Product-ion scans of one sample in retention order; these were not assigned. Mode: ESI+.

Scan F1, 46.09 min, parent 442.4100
123.1165 -- 47
283.2625 -- 76
284.2661 -- 174
285.2690 -- 90
300.2890 -- 95
301.2925 -- 213
302.2955 -- 101
340.3206 -- 166
341.3236 -- 654
342.3266 -- 469
385.3511 -- 31
386.3534 -- 26
442.4149 -- 999

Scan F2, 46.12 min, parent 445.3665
132.1253 -- 999
139.1428 -- 45
149.0872 -- 41
161.1460 -- 122
179.2324 -- 46
189.1339 -- 995
207.2046 -- 212
239.2866 -- 259
287.2646 -- 51
289.2914 -- 57
307.3012 -- 65
341.1052 -- 48
385.3890 -- 45
389.3528 -- 204
399.4359 -- 45
403.4821 -- 160
426.7345 -- 61
427.5072 -- 475
428.5223 -- 101
429.2374 -- 654

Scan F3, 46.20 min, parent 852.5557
286.9910 -- 999
435.2461 -- 41
442.1587 -- 46
448.3799 -- 42
467.5445 -- 41
480.4347 -- 46
582.4396 -- 41
589.7168 -- 53
597.4781 -- 81
611.2728 -- 55
667.6698 -- 116
698.7333 -- 58
710.7032 -- 44
711.7224 -- 53
713.8451 -- 57
732.9630 -- 63
765.6544 -- 111
792.5715 -- 121
793.5723 -- 89
794.7074 -- 109
796.8047 -- 40
811.3749 -- 44
816.9727 -- 78
817.7466 -- 46
820.6212 -- 40
834.6643 -- 413
835.6129 -- 111
844.3228 -- 58

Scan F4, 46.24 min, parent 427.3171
129.0857 -- 69
185.0864 -- 94
217.1387 -- 143
221.1093 -- 56
231.1172 -- 52
233.2423 -- 50
259.1725 -- 364
268.3204 -- 51
269.2203 -- 426
287.2208 -- 68
296.3250 -- 43
299.3520 -- 52
300.3582 -- 42
309.3641 -- 43
313.3630 -- 81
315.2355 -- 116
324.4022 -- 60
352.3887 -- 73
353.3403 -- 163
367.3612 -- 147
369.1620 -- 107
371.3327 -- 552
385.3513 -- 87
395.3327 -- 67
399.4875 -- 55
408.4776 -- 550
409.4068 -- 999
410.3796 -- 209

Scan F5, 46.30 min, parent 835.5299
283.1302 -- 101
310.3227 -- 112
355.3081 -- 115
357.1355 -- 144
473.3517 -- 160
479.4735 -- 186
499.3536 -- 192
532.6937 -- 113
553.4037 -- 186
575.7355 -- 630
579.4932 -- 109
581.5060 -- 385
605.7327 -- 100
608.0150 -- 110
636.5092 -- 193
647.7282 -- 103
650.7532 -- 242
697.8375 -- 166
713.7693 -- 157
748.6292 -- 284
750.7286 -- 589
775.8519 -- 266
776.6479 -- 210
777.6726 -- 103
791.5175 -- 121
801.5048 -- 137
817.7386 -- 999
818.8097 -- 252

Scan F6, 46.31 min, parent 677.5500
184.0726 -- 999
185.0763 -- 276
186.0770 -- 126

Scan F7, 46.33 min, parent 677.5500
184.0369 -- 999
185.0391 -- 299
186.0408 -- 120
659.6520 -- 154

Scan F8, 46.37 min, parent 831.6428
283.0570 -- 999
549.5739 -- 388
571.6007 -- 334
589.6584 -- 55
785.9784 -- 42
813.7690 -- 45

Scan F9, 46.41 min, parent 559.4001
447.4420 -- 53
485.5210 -- 44
499.5044 -- 62
501.5851 -- 259
502.7630 -- 595
503.5434 -- 299
513.6112 -- 48
523.7141 -- 61
540.6733 -- 277
541.6158 -- 999
542.5590 -- 224

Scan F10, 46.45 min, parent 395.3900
109.1405 -- 623
121.1338 -- 137
123.1390 -- 670
127.1579 -- 183
139.1707 -- 266
149.1969 -- 999
167.2110 -- 418
207.1947 -- 127
209.2585 -- 129
254.3148 -- 166
360.1323 -- 181
378.3887 -- 311

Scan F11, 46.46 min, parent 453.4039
96.1269 -- 257
379.6763 -- 59
381.2968 -- 57
397.4801 -- 999

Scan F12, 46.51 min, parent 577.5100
121.1348 -- 93
135.0922 -- 216
136.0887 -- 109
137.1411 -- 88
149.1393 -- 147
150.1533 -- 95
151.1046 -- 91
163.1197 -- 112
219.2160 -- 164
220.2421 -- 135
237.2635 -- 830
238.2555 -- 659
239.2585 -- 83
247.2440 -- 172
248.2831 -- 205
265.3057 -- 952
266.2737 -- 999
267.2454 -- 134
294.3421 -- 135
321.3455 -- 331
322.3484 -- 529
323.2990 -- 88
502.5930 -- 458
503.5847 -- 175
517.6602 -- 69
520.6452 -- 87
558.6801 -- 104
559.6257 -- 418

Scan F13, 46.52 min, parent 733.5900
91.0639 -- 57
106.9041 -- 55
133.0854 -- 85
142.8188 -- 59
152.0840 -- 51
177.1426 -- 55
184.0728 -- 999
185.0776 -- 73
235.1591 -- 70
244.0408 -- 65
246.8703 -- 55
254.1841 -- 62
260.7385 -- 59
309.2787 -- 115
354.3180 -- 58
592.5033 -- 146

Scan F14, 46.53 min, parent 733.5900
184.0829 -- 499
309.3278 -- 290
364.0170 -- 110
393.7128 -- 124
548.6229 -- 702
549.5784 -- 103
560.5608 -- 163
561.6590 -- 125
591.5635 -- 101
592.7249 -- 978
603.6776 -- 178
618.6177 -- 141
621.7164 -- 94
627.8663 -- 110
634.6228 -- 134
642.4042 -- 100
657.8312 -- 164
673.5828 -- 249
674.9813 -- 247
675.6469 -- 816
676.3740 -- 128
678.4149 -- 265
698.7247 -- 167
714.7671 -- 349
715.8289 -- 999
716.6304 -- 489
717.8976 -- 107
722.3751 -- 283

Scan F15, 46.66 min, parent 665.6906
339.6655 -- 60
341.2433 -- 161
367.3237 -- 62
402.4189 -- 74
473.5166 -- 55
492.6616 -- 63
527.8620 -- 66
533.7288 -- 113
541.6926 -- 182
547.7527 -- 63
549.8041 -- 74
550.8606 -- 73
553.5623 -- 85
589.7742 -- 101
591.6862 -- 99
605.7964 -- 132
607.6881 -- 332
608.5776 -- 118
609.5613 -- 641
619.7873 -- 79
629.8441 -- 75
630.8688 -- 260
633.7145 -- 65
635.7869 -- 117
647.7343 -- 999
648.6005 -- 339
654.6151 -- 76
657.0764 -- 87

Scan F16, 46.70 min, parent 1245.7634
283.0526 -- 150
310.3531 -- 119
584.6176 -- 195
609.1248 -- 85
635.8679 -- 220
638.7231 -- 174
653.1000 -- 107
682.9274 -- 101
756.0056 -- 99
784.9994 -- 134
820.7603 -- 132
901.7192 -- 130
989.2142 -- 93
1034.9159 -- 108
1042.8877 -- 302
1044.5133 -- 171
1058.9807 -- 95
1088.1693 -- 142
1104.1754 -- 363
1115.8546 -- 999
1132.0613 -- 393
1134.4845 -- 104
1135.7054 -- 96
1185.9884 -- 172
1224.1930 -- 261
1228.0526 -- 240
1229.1101 -- 208
1236.9216 -- 166

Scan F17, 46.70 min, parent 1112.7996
227.1999 -- 959
255.2309 -- 148
283.2624 -- 999

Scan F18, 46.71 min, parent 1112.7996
227.1299 -- 157
255.1825 -- 85
283.2040 -- 999
1095.8533 -- 154

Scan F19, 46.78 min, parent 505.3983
377.3925 -- 62
393.2473 -- 43
445.4413 -- 71
448.4338 -- 174
449.3318 -- 576
459.4750 -- 72
469.5591 -- 105
477.5749 -- 46
487.4944 -- 999
488.3383 -- 114
496.9633 -- 40

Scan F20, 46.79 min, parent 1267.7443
730.4526 -- 84
902.7517 -- 999
903.8384 -- 181
1064.8721 -- 758
1065.8733 -- 148

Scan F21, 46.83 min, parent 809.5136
184.1241 -- 208
185.0565 -- 105
479.3116 -- 244
497.3564 -- 281
520.6013 -- 121
543.4038 -- 156
572.5326 -- 140
602.7935 -- 107
613.8710 -- 132
623.9871 -- 109
624.6206 -- 343
659.5167 -- 124
666.6125 -- 108
668.6461 -- 496
679.6021 -- 144
681.5753 -- 329
697.6812 -- 255
698.6729 -- 131
711.5615 -- 185
724.6726 -- 999
749.7184 -- 187
750.6456 -- 281
751.7123 -- 354
761.9901 -- 110
764.8236 -- 103
773.6310 -- 223
791.7408 -- 749
792.5619 -- 173

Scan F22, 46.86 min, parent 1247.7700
283.3015 -- 999
361.3877 -- 640
493.3580 -- 453
556.7771 -- 289
558.7804 -- 283
573.4188 -- 265
583.9405 -- 133
600.9363 -- 521
793.2850 -- 170
817.7090 -- 750
865.4489 -- 178
881.3994 -- 217
883.8362 -- 770
903.0880 -- 166
1043.9296 -- 448
1045.0081 -- 879
1045.8275 -- 137
1076.1469 -- 304
1084.0358 -- 194
1108.9000 -- 170
1110.2733 -- 189
1133.0670 -- 158
1136.0138 -- 327
1172.2358 -- 520
1174.1166 -- 301
1203.9468 -- 265
1230.3643 -- 253
1231.1438 -- 127

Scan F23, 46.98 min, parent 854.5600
269.0497 -- 55
286.9927 -- 999
288.0342 -- 238
289.2510 -- 41
549.7115 -- 86
570.4683 -- 41
575.8036 -- 50
598.5022 -- 54
612.7507 -- 47
669.5662 -- 86
684.6506 -- 42
718.5063 -- 48
743.0469 -- 67
754.6532 -- 41
778.6865 -- 46
791.6975 -- 45
792.7247 -- 51
796.8276 -- 60
806.8000 -- 52
808.6556 -- 41
809.8143 -- 44
810.9255 -- 41
818.9717 -- 50
822.7274 -- 42
824.4668 -- 43
836.6643 -- 384
837.7743 -- 188

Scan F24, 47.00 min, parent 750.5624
184.0521 -- 999
567.5499 -- 124
691.5814 -- 542
732.7671 -- 96

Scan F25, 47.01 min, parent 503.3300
140.1430 -- 66
419.2336 -- 118
446.2879 -- 67
447.2645 -- 999
503.3263 -- 975

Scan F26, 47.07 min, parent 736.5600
549.5759 -- 170
550.6154 -- 212
551.5742 -- 999
552.2365 -- 48
677.5627 -- 56
678.5852 -- 280
718.6636 -- 148
719.5032 -- 41

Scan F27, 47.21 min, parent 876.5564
301.9349 -- 93
309.1103 -- 83
337.2879 -- 97
476.0536 -- 113
481.4695 -- 105
615.6309 -- 87
616.6550 -- 143
688.6870 -- 107
700.6749 -- 93
704.7883 -- 150
716.7262 -- 115
721.8210 -- 100
737.7887 -- 86
773.9954 -- 96
775.6351 -- 126
778.7699 -- 159
789.7448 -- 122
791.5771 -- 266
792.3258 -- 102
816.1849 -- 236
817.7114 -- 169
818.6958 -- 999
832.6443 -- 97
840.8457 -- 128
842.8820 -- 242
844.6525 -- 145
858.7703 -- 903
859.7753 -- 296

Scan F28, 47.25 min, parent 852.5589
287.0715 -- 320
355.3035 -- 139
505.6956 -- 154
514.5195 -- 131
528.5372 -- 132
576.9619 -- 124
596.4811 -- 95
598.6871 -- 131
667.7314 -- 131
698.9418 -- 83
711.9226 -- 99
721.2291 -- 268
723.6392 -- 135
732.8954 -- 102
758.5775 -- 96
765.2874 -- 157
767.6787 -- 135
778.6482 -- 87
782.3827 -- 321
787.3092 -- 102
792.4551 -- 114
794.6904 -- 116
814.7891 -- 90
817.0200 -- 117
818.9155 -- 86
820.9432 -- 97
834.7789 -- 999
835.6471 -- 87

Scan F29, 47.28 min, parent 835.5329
104.0074 -- 57
136.9395 -- 188
146.9820 -- 135
184.0729 -- 407
224.9875 -- 74
268.8034 -- 61
283.0113 -- 86
329.9708 -- 65
339.2868 -- 161
343.1931 -- 195
361.2728 -- 75
457.2012 -- 413
475.2127 -- 513
479.1852 -- 999
497.2003 -- 479
567.4390 -- 252
691.4346 -- 173
734.3743 -- 70
761.4193 -- 113

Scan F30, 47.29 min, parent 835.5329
475.2581 -- 349
479.2236 -- 655
481.3473 -- 58
497.3049 -- 999
575.6702 -- 108
704.6428 -- 51
750.6414 -- 370
761.7706 -- 44
775.8527 -- 41
777.8231 -- 68
817.6415 -- 336
818.6774 -- 49

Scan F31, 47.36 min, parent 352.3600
95.1094 -- 81
123.1183 -- 67
128.0562 -- 249
142.0740 -- 210
149.1772 -- 79
151.1439 -- 88
156.0972 -- 310
170.0846 -- 302
184.1437 -- 335
198.1417 -- 404
207.2393 -- 70
212.1366 -- 493
221.1958 -- 67
226.2114 -- 574
240.2647 -- 642
254.2314 -- 799
268.2370 -- 880
282.2406 -- 768
294.3234 -- 92
296.3136 -- 568
303.3076 -- 999
306.2428 -- 85
310.2923 -- 251
316.3704 -- 78
321.3401 -- 954
333.2554 -- 76
334.3200 -- 365
335.3673 -- 167

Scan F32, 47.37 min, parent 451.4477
109.1032 -- 63
125.1141 -- 57
137.1252 -- 41
193.2291 -- 84
393.4654 -- 46
395.4412 -- 87
407.4461 -- 49
433.4944 -- 999
434.4590 -- 135

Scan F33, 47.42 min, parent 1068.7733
227.1999 -- 953
255.2310 -- 743
283.2624 -- 999

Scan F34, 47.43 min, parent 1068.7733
227.1843 -- 293
255.2480 -- 493
283.2660 -- 999
283.9346 -- 96
1051.3723 -- 47
1052.0596 -- 100

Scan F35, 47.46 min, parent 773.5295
184.0810 -- 89
313.2982 -- 49
337.2414 -- 196
339.3279 -- 238
503.4183 -- 41
583.5809 -- 48
588.5994 -- 198
590.5223 -- 45
601.6449 -- 379
619.6754 -- 40
632.6556 -- 64
660.6259 -- 142
661.6824 -- 128
675.7081 -- 271
679.7816 -- 44
681.7092 -- 59
686.7198 -- 65
692.6444 -- 45
697.5049 -- 63
699.8168 -- 46
713.6061 -- 108
714.5332 -- 255
715.6896 -- 63
737.6439 -- 382
741.6774 -- 108
755.5828 -- 999
756.6360 -- 224

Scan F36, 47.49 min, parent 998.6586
494.5604 -- 310
512.5709 -- 999
674.6786 -- 210
836.2281 -- 93
836.8336 -- 423
879.7603 -- 95
980.8527 -- 99

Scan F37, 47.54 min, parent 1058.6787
309.3450 -- 119
323.3208 -- 180
494.6881 -- 105
513.4745 -- 103
514.7266 -- 140
572.5380 -- 999
630.5056 -- 84
688.6642 -- 97
734.7042 -- 540
820.7278 -- 131
879.2389 -- 135
880.7507 -- 120
883.6766 -- 102
896.7968 -- 257
913.3737 -- 83
920.6129 -- 110
947.1581 -- 97
955.8209 -- 88
971.7491 -- 108
973.2334 -- 109
999.4821 -- 122
1000.7856 -- 155
1004.2401 -- 84
1022.8920 -- 146
1026.9242 -- 179
1040.9700 -- 526
1041.9989 -- 237
1043.7726 -- 98

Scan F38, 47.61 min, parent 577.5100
135.0917 -- 65
219.1900 -- 65
237.2086 -- 132
238.2468 -- 116
239.2492 -- 172
240.2656 -- 114
245.2620 -- 85
246.3094 -- 72
263.2155 -- 147
264.2025 -- 176
265.1833 -- 154
266.2699 -- 141
313.2294 -- 64
314.2759 -- 69
319.2394 -- 177
320.2366 -- 252
321.1699 -- 86
322.2216 -- 67
339.3486 -- 715
340.3844 -- 999
341.3239 -- 222
464.5438 -- 99
502.5138 -- 127
520.5531 -- 79
558.6641 -- 81
559.6140 -- 198
560.5919 -- 69
577.5154 -- 467

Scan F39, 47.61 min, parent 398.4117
282.3145 -- 314
284.3303 -- 61
300.3247 -- 65
310.3103 -- 56
324.3608 -- 200
338.3767 -- 118
354.3732 -- 87
356.3875 -- 273
368.3874 -- 231
380.3871 -- 999

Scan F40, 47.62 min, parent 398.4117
282.3467 -- 402
368.4444 -- 79
380.4660 -- 999
381.3857 -- 109

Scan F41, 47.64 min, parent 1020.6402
858.7295 -- 999
859.6665 -- 306

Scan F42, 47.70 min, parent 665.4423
393.4673 -- 58
533.6127 -- 70
535.6072 -- 44
537.5231 -- 49
540.7043 -- 63
541.5668 -- 133
553.4582 -- 57
605.5182 -- 115
607.5350 -- 999
608.5416 -- 188
609.5078 -- 285
629.6799 -- 50
630.7370 -- 51
637.6756 -- 59
646.7333 -- 222
647.7709 -- 462
648.6498 -- 81

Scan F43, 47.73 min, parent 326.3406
132.1720 -- 133
137.1633 -- 47
166.1058 -- 43
182.9948 -- 42
198.2112 -- 54
226.1552 -- 47
228.1940 -- 69
266.2230 -- 56
267.3064 -- 95
268.3202 -- 77
284.2660 -- 256
290.3004 -- 113
298.3109 -- 197
308.2736 -- 999
309.3505 -- 158

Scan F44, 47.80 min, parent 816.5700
184.1145 -- 81
210.1093 -- 316
283.0447 -- 61
461.3728 -- 518
463.2801 -- 503
464.0140 -- 74
476.5459 -- 63
479.3881 -- 79
487.4500 -- 68
494.5213 -- 91
556.6532 -- 82
614.9037 -- 55
631.7511 -- 159
675.6897 -- 139
704.6050 -- 216
709.3428 -- 95
729.5997 -- 58
730.6479 -- 69
731.7430 -- 60
756.8330 -- 115
757.7675 -- 129
758.7333 -- 61
760.6479 -- 62
771.2712 -- 54
780.7350 -- 99
782.7314 -- 301
798.7009 -- 999
799.8049 -- 488

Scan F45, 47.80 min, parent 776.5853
184.0729 -- 581
227.2001 -- 983
255.2312 -- 999

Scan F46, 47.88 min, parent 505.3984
432.2384 -- 51
445.5190 -- 83
447.4836 -- 52
449.2671 -- 187
469.6866 -- 119
486.4755 -- 79
487.5649 -- 999
488.5547 -- 63

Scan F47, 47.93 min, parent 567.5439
255.1272 -- 47
269.1877 -- 48
368.3780 -- 101
507.5247 -- 73
509.5157 -- 287
510.7735 -- 59
511.3826 -- 359
512.2382 -- 86
531.6901 -- 80
532.6298 -- 50
535.4927 -- 50
548.6977 -- 195
549.5686 -- 999
550.5482 -- 260

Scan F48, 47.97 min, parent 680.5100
184.0727 -- 999
185.0764 -- 254
186.0771 -- 141

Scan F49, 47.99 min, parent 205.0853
120.9886 -- 77
131.0938 -- 52
145.0856 -- 87
148.0543 -- 246
149.0513 -- 999
163.1156 -- 350
187.2415 -- 291
188.1481 -- 361
195.0201 -- 77

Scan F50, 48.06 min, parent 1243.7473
336.0890 -- 49
456.1061 -- 41
587.3463 -- 60
631.4674 -- 47
638.2852 -- 49
651.4147 -- 59
713.9573 -- 60
723.8246 -- 86
724.5352 -- 43
727.7859 -- 51
728.8992 -- 126
744.4939 -- 85
762.3594 -- 110
867.6494 -- 52
895.9553 -- 70
924.8051 -- 42
929.9156 -- 82
930.7852 -- 239
931.7419 -- 70
1055.8676 -- 58
1063.8641 -- 77
1113.7029 -- 55
1114.9382 -- 160
1134.8193 -- 44
1169.9849 -- 129
1184.2423 -- 176
1197.9017 -- 52
1226.0320 -- 999

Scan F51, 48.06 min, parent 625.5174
91.0541 -- 656
93.0697 -- 655
95.0853 -- 999
97.0645 -- 136
97.1010 -- 288
105.0698 -- 346
107.0853 -- 384
109.1009 -- 502
111.1167 -- 103
117.0695 -- 208
119.0852 -- 467
121.1009 -- 594
123.1164 -- 254
131.0855 -- 223
133.1009 -- 387
135.1162 -- 450
137.1313 -- 104
145.1007 -- 140
147.1163 -- 200
149.1319 -- 144
203.1795 -- 186
265.2516 -- 139
337.2708 -- 197
339.2887 -- 731
512.2619 -- 323
513.2663 -- 526
569.3269 -- 428
625.5097 -- 576

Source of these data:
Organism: Homo sapiens
Acquired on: LTQ Orbitrap Velos
Preparation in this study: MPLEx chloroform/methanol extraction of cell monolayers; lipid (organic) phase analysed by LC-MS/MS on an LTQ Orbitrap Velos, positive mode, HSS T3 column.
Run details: method: lipidomics LC-MS/MS positive mode, HSS T3 column, LTQ Orbitrap Velos; material: primary human airway epithelial cells; treatment: mock infection; time: 48 h
Study: Primary human airway epithelial cells lipidome response to an icMERS coronavirus MHAE003
